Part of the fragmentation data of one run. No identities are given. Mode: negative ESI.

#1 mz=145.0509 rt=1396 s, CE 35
64.018; 4%
65.013; 11%
65.997; 2%
70.004; 2%
77.013; 11%
83.049; 1%
90.008; 4%
91.029; 4%
92.024; 2%
100.925; 1%
103.029; 2%
104.024; 7%
105.032; 4%
117.045; 1%
118.040; 100%
119.024; 4%
130.027; 3%
145.051; 55%

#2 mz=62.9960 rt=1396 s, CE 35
60.992; 1%
62.996; 100%

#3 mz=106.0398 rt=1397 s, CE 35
64.018; 11%
65.013; 15%
79.029; 1%
106.040; 100%

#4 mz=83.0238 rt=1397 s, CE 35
56.000; 1%
65.013; 3%
65.997; 1%
68.000; 1%
83.024; 100%

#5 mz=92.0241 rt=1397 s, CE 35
50.002; 6%
51.006; 1%
64.005; 1%
64.018; 2%
65.013; 100%
65.997; 1%
92.024; 55%

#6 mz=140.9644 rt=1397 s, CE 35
63.961; 6%
74.993; 100%
75.993; 1%
83.024; 2%
97.040; 2%
98.024; 2%
99.019; 3%
99.055; 5%
111.019; 2%
114.008; 7%
140.964; 2%

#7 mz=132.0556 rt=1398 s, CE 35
50.002; 4%
59.013; 2%
64.018; 7%
65.013; 17%
65.997; 2%
67.029; 67%
74.992; 6%
77.013; 6%
81.045; 21%
89.013; 1%
90.017; 3%
90.034; 2%
91.029; 100%
105.019; 2%
105.045; 31%
106.040; 3%
130.040; 2%
132.056; 87%

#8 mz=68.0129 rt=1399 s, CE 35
50.002; 37%
65.997; 3%
68.013; 100%

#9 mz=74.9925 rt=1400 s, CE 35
74.993; 100%

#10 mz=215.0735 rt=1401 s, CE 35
65.957; 12%
66.965; 22%
74.993; 3%
92.049; 3%
93.053; 4%
132.983; 3%
138.039; 3%
142.996; 5%
144.000; 5%
144.008; 6%
147.100; 9%
148.961; 20%
149.116; 14%
159.011; 2%
174.940; 5%
188.046; 3%
192.951; 3%
215.074; 100%

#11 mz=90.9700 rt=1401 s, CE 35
50.002; 28%
55.915; 1%
59.966; 1%
64.018; 5%
65.013; 2%
74.990; 16%
79.906; 1%
90.970; 100%

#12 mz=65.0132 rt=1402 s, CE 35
64.005; 3%
65.013; 100%

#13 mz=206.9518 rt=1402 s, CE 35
65.013; 1%
65.997; 1%
74.993; 1%
82.040; 1%
83.024; 1%
109.040; 1%
111.019; 1%
125.034; 1%
132.983; 7%
136.051; 1%
148.051; 1%
165.077; 1%
180.041; 1%
180.077; 1%
188.941; 1%
206.952; 100%

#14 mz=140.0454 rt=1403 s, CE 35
63.961; 4%
65.013; 4%
68.013; 4%
70.002; 3%
74.993; 96%
81.045; 6%
82.040; 100%
83.024; 58%
84.008; 3%
85.091; 4%
95.024; 4%
97.040; 9%
98.023; 16%
98.035; 15%
110.035; 7%
112.051; 6%
113.035; 3%
140.046; 34%

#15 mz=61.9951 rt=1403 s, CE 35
60.992; 1%
61.987; 100%
61.995; 61%

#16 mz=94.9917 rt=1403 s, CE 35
50.002; 2%
58.971; 2%
65.997; 1%
67.029; 2%
68.013; 11%
76.969; 90%
78.918; 4%
94.992; 100%

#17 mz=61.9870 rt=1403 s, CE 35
60.992; 1%
61.987; 100%
61.995; 69%

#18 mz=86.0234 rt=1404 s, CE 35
56.013; 1%
57.992; 3%
58.029; 3%
59.013; 1%
68.013; 3%
73.092; 1%
86.024; 100%

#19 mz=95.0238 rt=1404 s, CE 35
50.002; 2%
58.971; 3%
65.013; 1%
65.997; 1%
67.029; 3%
68.013; 14%
76.969; 100%
78.918; 4%
95.024; 20%

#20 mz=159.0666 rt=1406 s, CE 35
65.013; 43%
65.997; 20%
66.009; 10%
67.029; 9%
80.916; 76%
91.029; 25%
92.013; 8%
92.024; 13%
106.040; 13%
107.024; 15%
118.040; 10%
119.024; 16%
119.060; 8%
120.019; 26%
120.056; 9%
121.027; 19%
133.040; 8%
134.035; 100%

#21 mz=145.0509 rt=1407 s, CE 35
50.002; 2%
64.018; 4%
65.013; 10%
65.997; 4%
76.033; 1%
77.013; 12%
90.009; 2%
91.029; 3%
92.024; 4%
103.029; 2%
104.024; 9%
105.032; 5%
117.019; 1%
117.045; 1%
118.040; 100%
119.024; 4%
130.028; 2%
145.051; 57%

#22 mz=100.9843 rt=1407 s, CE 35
56.995; 35%
57.033; 18%
58.029; 100%
59.013; 9%
59.024; 10%
60.992; 8%
73.028; 9%
73.040; 15%
74.024; 7%
74.993; 27%
83.013; 8%
83.024; 21%

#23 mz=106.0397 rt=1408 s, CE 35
64.018; 10%
65.013; 16%
65.997; 1%
79.029; 1%
106.040; 100%

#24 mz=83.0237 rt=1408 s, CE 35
56.000; 1%
65.013; 3%
65.997; 1%
68.000; 2%
83.024; 100%

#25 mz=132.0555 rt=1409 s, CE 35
50.002; 5%
58.028; 2%
59.013; 3%
64.018; 8%
65.013; 19%
65.997; 2%
67.029; 67%
74.993; 6%
77.013; 8%
81.045; 20%
90.017; 2%
90.034; 4%
91.029; 100%
105.020; 2%
105.045; 29%
106.040; 2%
130.040; 2%
132.056; 83%

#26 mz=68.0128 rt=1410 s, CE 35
50.002; 37%
65.997; 3%
68.013; 100%

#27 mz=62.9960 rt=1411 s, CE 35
62.996; 100%

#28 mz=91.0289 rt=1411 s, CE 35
50.002; 24%
50.946; 1%
64.005; 1%
64.018; 4%
65.013; 2%
74.990; 11%
77.913; 1%
91.029; 100%

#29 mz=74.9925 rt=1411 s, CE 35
57.992; 1%
59.966; 1%
72.992; 1%
74.993; 100%

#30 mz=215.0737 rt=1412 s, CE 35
65.957; 11%
66.965; 21%
74.993; 3%
92.049; 2%
93.053; 4%
138.039; 3%
142.996; 4%
144.000; 4%
144.008; 5%
147.100; 8%
148.961; 20%
149.116; 15%
159.011; 3%
174.940; 5%
188.046; 4%
188.954; 2%
192.951; 3%
215.074; 100%

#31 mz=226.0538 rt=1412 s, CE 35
57.033; 75%
63.961; 3%
64.969; 2%
65.013; 2%
65.997; 3%
74.992; 3%
91.029; 2%
92.049; 9%
93.033; 4%
106.040; 2%
130.040; 4%
141.001; 36%
156.012; 100%
157.051; 3%
158.035; 3%
172.051; 6%
199.062; 14%
226.054; 61%

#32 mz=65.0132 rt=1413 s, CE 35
64.005; 3%
65.013; 100%

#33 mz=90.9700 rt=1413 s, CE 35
50.002; 47%
64.005; 2%
64.018; 9%
65.013; 5%
74.990; 17%
90.970; 100%

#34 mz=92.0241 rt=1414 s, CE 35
50.002; 6%
51.006; 1%
64.005; 1%
64.018; 1%
65.013; 100%
92.024; 48%

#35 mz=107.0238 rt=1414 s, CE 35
64.005; 6%
64.018; 2%
65.013; 100%
65.997; 17%
66.009; 5%
79.029; 2%

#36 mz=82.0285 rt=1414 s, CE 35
55.018; 2%
64.018; 6%
65.997; 9%
66.009; 2%
82.029; 100%

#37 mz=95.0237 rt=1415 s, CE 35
50.002; 2%
58.971; 2%
65.013; 1%
65.997; 1%
67.029; 3%
68.013; 15%
76.969; 100%
78.918; 5%
95.024; 25%

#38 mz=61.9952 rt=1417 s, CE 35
60.992; 1%
61.987; 100%
61.995; 67%

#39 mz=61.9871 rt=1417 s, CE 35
60.992; 1%
61.987; 100%
61.995; 66%

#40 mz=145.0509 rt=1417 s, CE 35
64.018; 5%
65.013; 10%
65.997; 2%
77.013; 12%
80.916; 1%
90.008; 5%
91.029; 4%
92.024; 3%
100.095; 1%
103.016; 1%
103.029; 1%
104.024; 8%
105.032; 6%
117.045; 2%
118.040; 100%
119.024; 5%
130.027; 2%
145.051; 57%

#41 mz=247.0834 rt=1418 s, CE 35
65.997; 12%
74.993; 100%
76.990; 9%
82.040; 10%
121.039; 9%
134.035; 10%
140.964; 31%
158.975; 16%
165.067; 8%
180.957; 50%
190.975; 10%
206.937; 58%
206.952; 84%
224.948; 79%
229.949; 9%
233.923; 25%
242.938; 8%
247.083; 17%

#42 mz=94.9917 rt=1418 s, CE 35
50.002; 3%
58.971; 2%
65.013; 1%
65.997; 1%
67.029; 3%
68.013; 18%
76.969; 91%
78.918; 6%
94.992; 100%

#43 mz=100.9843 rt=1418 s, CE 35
56.995; 53%
57.033; 12%
57.992; 12%
58.029; 100%
59.013; 7%
59.024; 12%
60.992; 20%
73.028; 5%
73.040; 16%
74.002; 5%
74.024; 8%
74.993; 24%
77.951; 6%
80.080; 5%
83.024; 18%
89.074; 5%

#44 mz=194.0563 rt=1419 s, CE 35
65.997; 47%
68.013; 52%
81.045; 35%
82.029; 34%
82.040; 42%
83.024; 54%
95.024; 40%
96.008; 60%
109.039; 54%
110.024; 47%
123.055; 39%
125.035; 50%
137.035; 48%
151.051; 32%
164.046; 35%
167.045; 63%
176.046; 45%
194.057; 100%

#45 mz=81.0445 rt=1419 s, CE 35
64.018; 5%
65.013; 16%
81.045; 100%

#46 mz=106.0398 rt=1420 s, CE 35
64.018; 10%
65.013; 14%
65.997; 1%
79.029; 1%
106.040; 100%

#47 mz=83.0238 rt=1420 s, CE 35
65.013; 4%
65.997; 1%
68.000; 2%
83.024; 100%

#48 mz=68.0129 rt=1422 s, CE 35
50.002; 32%
65.997; 3%
68.013; 100%

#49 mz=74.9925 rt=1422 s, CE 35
57.992; 1%
59.966; 1%
72.992; 1%
74.993; 100%

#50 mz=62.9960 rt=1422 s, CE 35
62.996; 100%

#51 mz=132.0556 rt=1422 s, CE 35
50.002; 4%
59.013; 4%
64.018; 9%
65.013; 18%
65.997; 2%
67.029; 69%
74.993; 4%
77.013; 8%
81.045; 20%
89.014; 2%
90.017; 4%
90.034; 2%
91.029; 100%
105.019; 3%
105.045; 32%
106.040; 4%
130.040; 3%
132.056; 85%

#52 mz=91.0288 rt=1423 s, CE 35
50.002; 24%
50.985; 1%
64.006; 1%
64.018; 4%
65.013; 2%
74.990; 8%
91.029; 100%

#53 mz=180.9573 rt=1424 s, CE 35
65.013; 1%
65.997; 1%
74.993; 100%
75.993; 2%
82.040; 3%
98.023; 1%
109.040; 1%
110.035; 1%
111.019; 1%
124.051; 2%
138.066; 1%
140.965; 46%
154.040; 1%
154.061; 1%
158.975; 15%
180.957; 4%

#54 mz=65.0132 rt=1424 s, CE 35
64.005; 4%
65.013; 100%

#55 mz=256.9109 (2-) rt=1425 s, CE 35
74.993; 93%
132.983; 13%
140.964; 9%
148.051; 10%
190.918; 33%
190.974; 38%
203.057; 9%
222.123; 9%
223.924; 9%
230.068; 10%
230.910; 22%
230.967; 45%
243.921; 35%
244.421; 9%
256.911; 100%
346.877; 22%
386.870; 19%
412.848; 17%

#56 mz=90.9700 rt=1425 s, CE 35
50.002; 48%
57.964; 1%
59.966; 1%
64.005; 3%
64.018; 12%
65.013; 5%
70.044; 1%
74.989; 15%
90.970; 100%

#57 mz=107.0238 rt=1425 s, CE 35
64.005; 7%
64.018; 2%
65.013; 100%
65.997; 22%
66.009; 5%
79.029; 1%
107.024; 16%

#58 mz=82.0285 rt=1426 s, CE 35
55.018; 2%
64.018; 5%
65.997; 9%
66.009; 2%
82.029; 100%

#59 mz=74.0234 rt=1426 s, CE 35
57.992; 100%
59.013; 4%
59.984; 13%
74.024; 97%

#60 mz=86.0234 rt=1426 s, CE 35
57.992; 4%
58.029; 3%
59.013; 2%
68.013; 3%
86.024; 100%

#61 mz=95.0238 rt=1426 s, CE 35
50.002; 4%
58.971; 3%
65.013; 2%
65.997; 2%
67.029; 5%
68.013; 22%
76.969; 100%
78.918; 8%
95.024; 35%

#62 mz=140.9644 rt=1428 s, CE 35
63.961; 2%
74.993; 100%
75.993; 2%
83.024; 2%
97.039; 1%
98.024; 2%
99.019; 1%
99.055; 2%
111.019; 2%
114.009; 2%
140.965; 2%

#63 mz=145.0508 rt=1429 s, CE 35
64.018; 6%
65.013; 9%
65.997; 4%
76.104; 1%
77.013; 12%
85.110; 2%
90.009; 3%
91.029; 5%
92.024; 4%
104.024; 8%
105.032; 7%
117.045; 3%
118.040; 100%
119.024; 6%
130.027; 2%
145.051; 59%

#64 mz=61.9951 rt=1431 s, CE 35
60.992; 1%
61.987; 100%
61.995; 79%

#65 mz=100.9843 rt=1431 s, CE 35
56.995; 100%
57.033; 10%
58.029; 36%
60.992; 66%
74.993; 19%

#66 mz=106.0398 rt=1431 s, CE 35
64.018; 10%
65.013; 16%
65.997; 2%
79.029; 1%
106.040; 100%

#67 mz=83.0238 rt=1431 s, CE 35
65.013; 4%
65.997; 1%
68.000; 3%
83.024; 100%

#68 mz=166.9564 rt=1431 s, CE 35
65.997; 43%
68.013; 28%
72.992; 46%
81.045; 24%
82.040; 100%
83.024; 28%
94.029; 33%
97.039; 22%
98.023; 29%
109.039; 32%
110.024; 37%
110.035; 30%
122.023; 26%
122.966; 24%
124.051; 61%
125.034; 38%
140.025; 25%
149.035; 29%

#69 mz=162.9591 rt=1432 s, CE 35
56.995; 100%
60.992; 1%
65.013; 4%
65.997; 3%
81.045; 1%
82.040; 7%
96.987; 2%
106.040; 1%
120.056; 2%
121.040; 4%
121.051; 9%
122.035; 1%
122.966; 58%
136.039; 1%
136.051; 6%
140.977; 38%
146.035; 2%
162.959; 15%

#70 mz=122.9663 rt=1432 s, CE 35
56.995; 100%
58.029; 12%
59.984; 33%
65.013; 44%
65.997; 8%
66.009; 9%
67.029; 6%
68.013; 15%
71.876; 4%
79.029; 12%
81.045; 61%
82.029; 16%
93.045; 7%
95.024; 15%
96.008; 12%
96.044; 8%
116.141; 4%
122.966; 9%

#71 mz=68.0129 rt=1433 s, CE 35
50.002; 38%
65.997; 3%
68.013; 100%

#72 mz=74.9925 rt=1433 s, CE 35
57.992; 2%
59.966; 1%
72.992; 3%
74.993; 100%

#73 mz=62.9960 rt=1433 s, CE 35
62.996; 100%

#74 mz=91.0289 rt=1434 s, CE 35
50.002; 25%
64.005; 1%
64.018; 5%
65.013; 2%
74.990; 6%
91.029; 100%

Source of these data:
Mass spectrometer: Q Exactive
Sample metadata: material: marine particulate matter on filter; time: 0 hours; setting: Puget Sound seawater, 8 m depth, summer; latitude and longitude as deposited: 48.15 N, 123.01 W; treatment: unamended control (no labelled homarine); method: HILIC negative mode DDA
Study: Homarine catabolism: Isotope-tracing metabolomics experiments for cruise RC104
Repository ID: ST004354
